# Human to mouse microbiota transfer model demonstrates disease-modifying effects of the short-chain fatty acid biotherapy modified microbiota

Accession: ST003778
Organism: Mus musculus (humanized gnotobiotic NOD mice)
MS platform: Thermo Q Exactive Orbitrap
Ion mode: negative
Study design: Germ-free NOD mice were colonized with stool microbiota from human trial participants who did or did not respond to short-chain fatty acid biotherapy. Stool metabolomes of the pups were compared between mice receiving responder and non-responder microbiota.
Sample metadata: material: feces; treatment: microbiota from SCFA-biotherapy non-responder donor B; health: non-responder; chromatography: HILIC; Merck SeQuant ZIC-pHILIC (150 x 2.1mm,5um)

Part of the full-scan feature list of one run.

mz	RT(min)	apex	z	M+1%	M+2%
114.056	15.48	5.4e5	-	-	-
371.121	15.48	5.0e5	-	-	-
380.119	15.48	3.8e5	-	-	-
356.099	15.49	8.9e5	-	-	-
306.082	15.49	4.8e5	-	-	-
236.031	15.49	4.0e5	-	-	-
385.044	15.49	3.4e5	-	-	-
206.997	15.51	1.2e6	-	-	-
357.104	15.51	1.1e6	-	-	-
301.079	15.51	7.1e5	-	-	-
242.078	15.51	5.3e5	-	-	-
304.067	15.51	3.6e5	-	-	-
402.104	15.52	2.2e6	1	23	-
278.088	15.52	5.7e5	-	-	-
208.028	15.52	4.4e5	-	-	-
351.039	15.52	4.3e5	-	-	-
252.055	15.54	1.4e6	-	-	-
337.094	15.54	1.1e6	-	-	-
250.093	15.54	6.7e5	-	-	-
165.055	15.54	6.4e5	-	-	-
274.055	15.54	5.4e5	-	-	-
303.120	15.54	3.8e5	-	-	-
300.084	15.55	1.9e6	-	-	-
159.054	15.55	4.7e5	-	-	-
459.173	15.55	3.7e5	-	-	-
338.093	15.55	3.2e5	-	-	-
389.072	15.57	5.7e5	-	-	-
270.120	15.57	4.8e5	-	-	-
293.046	15.57	4.0e5	-	-	-
176.056	15.57	3.7e5	-	-	-
173.093	15.57	3.4e5	-	-	-
94.980	15.58	2.7e6	-	-	-
289.140	15.58	9.0e5	1	15	-
281.125	15.58	7.0e5	-	-	-
189.051	15.58	5.9e5	-	-	-
365.120	15.58	4.4e5	-	-	-
182.013	15.60	2.1e6	-	-	-
491.266	15.60	7.2e5	-	-	-
434.214	15.60	4.8e5	-	-	-
415.172	15.60	4.6e5	-	-	-
450.199	15.61	4.2e5	-	-	-
365.156	15.61	4.2e5	-	-	-
272.077	15.63	9.0e5	-	-	-
361.125	15.63	8.9e5	1	18	-
279.107	15.63	8.1e5	-	-	-
171.041	15.63	7.7e5	-	-	-
117.034	15.63	6.9e5	-	-	-
117.012	15.63	6.2e5	-	-	-
117.009	15.63	5.9e5	-	-	-
264.051	15.63	3.6e5	-	-	-
275.125	15.63	3.6e5	-	-	-
366.050	15.64	1.6e6	1	14	-
285.120	15.64	1.2e6	1	18	-
195.041	15.64	1.0e6	-	-	-
273.145	15.64	9.3e5	1	17	-
473.149	15.64	4.6e5	-	-	-
416.214	15.64	3.6e5	-	-	-
207.016	15.66	9.1e5	-	-	-
245.033	15.66	5.0e5	-	-	-
94.980	15.67	2.6e6	-	-	-
346.056	15.67	2.0e6	-	-	-
99.009	15.67	8.7e5	-	-	-
139.001	15.67	5.2e5	-	-	-
168.991	15.67	3.6e5	-	-	-
471.085	15.67	3.4e5	-	-	-
117.011	15.69	7.9e5	-	-	-
317.147	15.69	7.2e5	-	-	-
154.975	15.69	6.4e5	-	-	-
222.077	15.69	6.2e5	-	-	-
229.083	15.69	5.5e5	-	-	-
443.178	15.70	2.1e6	1	22	-
203.067	15.70	1.3e6	-	-	-
295.067	15.70	5.7e5	-	-	-
167.035	15.72	2.8e6	1	9	-
251.056	15.72	8.0e5	-	-	-
117.036	15.72	4.1e5	-	-	-
223.046	15.73	9.0e5	-	-	-
322.114	15.73	8.2e5	-	-	-
210.052	15.73	7.4e5	-	-	-
404.130	15.73	3.8e5	-	-	-
448.113	15.75	4.1e5	-	-	-
389.124	15.75	3.5e5	-	-	-
313.140	15.77	2.2e6	1	18	-
223.028	15.78	1.9e6	1	11	-
154.998	15.78	1.1e6	-	-	-
266.088	15.78	9.2e5	-	-	-
154.051	15.78	8.9e5	-	-	-
232.046	15.78	5.1e5	-	-	-
215.056	15.78	4.4e5	-	-	-
181.051	15.78	3.7e5	-	-	-
111.009	15.80	2.0e6	1	5	-
90.971	15.80	1.4e6	-	-	-
259.082	15.81	5.5e5	-	-	-
210.965	15.81	5.2e5	-	-	-
306.091	15.81	4.4e5	-	-	-
194.991	15.81	4.3e5	-	-	-
343.087	15.81	4.2e5	-	-	-
233.078	15.83	1.4e6	1	11	-
369.166	15.83	9.8e5	-	-	-
321.131	15.83	7.9e5	-	-	-
163.040	15.83	5.4e5	-	-	-
303.132	15.83	5.0e5	-	-	-
106.981	15.83	3.8e5	-	-	-
230.067	15.84	9.6e5	-	-	-
229.035	15.84	5.5e5	-	-	-
204.981	15.84	5.2e5	-	-	-
365.099	15.84	4.5e5	-	-	-
175.013	15.84	3.6e5	-	-	-
389.130	15.84	3.3e5	-	-	-
286.069	15.86	1.8e6	-	-	-
241.002	15.86	9.2e5	-	-	-
367.087	15.86	6.1e5	-	-	-
134.047	15.86	4.2e5	-	-	-
131.082	15.87	2.9e6	1	5	-
90.971	15.87	1.3e6	-	-	-
166.014	15.87	1.2e6	1	9	-
122.025	15.87	5.5e5	-	-	-
328.017	15.87	4.4e5	-	-	-
315.131	15.89	2.5e6	1	15	-
299.099	15.89	6.4e5	-	-	-
301.103	15.89	5.9e5	-	-	-
212.044	15.89	5.5e5	-	-	-
228.063	15.89	3.2e5	-	-	-
296.088	15.90	1.7e6	-	-	-
196.070	15.90	4.1e5	-	-	-
104.035	15.93	3.0e6	1	5	-
271.105	15.93	2.4e6	1	12	-
218.013	15.93	1.1e6	-	-	-
315.071	15.93	6.5e5	-	-	-
374.132	15.93	4.6e5	-	-	-
390.115	15.93	4.4e5	-	-	-
255.072	15.95	5.0e5	-	-	-
262.039	15.95	3.2e5	-	-	-
95.986	15.98	1.1e6	-	-	-
293.135	15.98	3.9e5	-	-	-
468.149	15.99	5.3e5	-	-	-
432.199	15.99	4.0e5	-	-	-
391.172	16.01	5.2e5	-	-	-
323.134	16.01	4.9e5	-	-	-
90.971	16.03	1.2e6	-	-	-
181.014	16.03	9.2e5	-	-	-
339.109	16.03	8.3e5	-	-	-
282.065	16.03	7.2e5	-	-	-
228.172	16.03	5.9e5	-	-	-
160.025	16.04	7.2e5	-	-	-
216.135	16.04	6.7e5	-	-	-
322.044	16.04	6.2e5	-	-	-
446.189	16.04	5.4e5	-	-	-
263.077	16.04	5.4e5	-	-	-
442.650	16.04	4.3e5	2	35	-
195.030	16.04	4.3e5	-	-	-
208.061	16.04	3.4e5	-	-	-
346.126	16.04	3.3e5	-	-	-
265.056	16.06	1.1e6	-	-	-
267.051	16.06	5.4e5	1	20	-
205.035	16.06	3.8e5	-	-	-
171.030	16.06	3.7e5	-	-	-
229.012	16.07	7.0e5	-	-	-
231.135	16.07	3.9e5	-	-	-
291.072	16.10	2.2e6	1	10	-
303.095	16.10	5.5e5	-	-	-
116.017	16.10	3.6e5	-	-	-
246.073	16.12	5.1e5	-	-	-
305.135	16.12	3.8e5	-	-	-
268.086	16.13	4.0e5	-	-	-
316.080	16.13	3.7e5	-	-	-
286.060	16.15	1.7e6	1	10	-
232.028	16.15	1.6e6	-	-	-
90.971	16.15	1.3e6	-	-	-
255.051	16.15	7.4e5	-	-	-
281.126	16.15	4.1e5	-	-	-
289.140	16.16	7.5e5	1	14	-
293.045	16.16	7.1e5	-	-	-
321.087	16.16	5.1e5	-	-	-
258.062	16.16	4.2e5	-	-	-
286.078	16.16	3.2e5	-	-	-
432.174	16.18	1.0e6	-	-	-
219.062	16.18	7.1e5	-	-	-
259.024	16.18	6.7e5	-	-	-
140.012	16.18	6.3e5	-	-	-
349.161	16.20	1.4e6	-	-	-
461.189	16.21	1.1e6	1	24	-
284.023	16.21	4.3e5	-	-	-
179.027	16.23	6.2e5	-	-	-
259.046	16.26	2.7e6	1	10	-
333.083	16.26	1.5e6	1	16	-
132.067	16.26	1.5e6	1	7	-
327.157	16.26	8.4e5	1	19	-
360.065	16.26	6.3e5	-	-	-
333.059	16.26	5.6e5	-	-	-
332.146	16.27	2.5e6	-	-	-
167.997	16.27	1.8e6	-	-	-
343.089	16.27	1.1e6	1	15	-
145.062	16.27	6.7e5	-	-	-
227.023	16.27	5.3e5	-	-	-
209.012	16.27	4.3e5	-	-	-
402.199	16.29	3.4e5	-	-	-
393.188	16.29	3.2e5	-	-	-
430.101	16.30	6.0e5	-	-	-
359.158	16.30	4.0e5	-	-	-
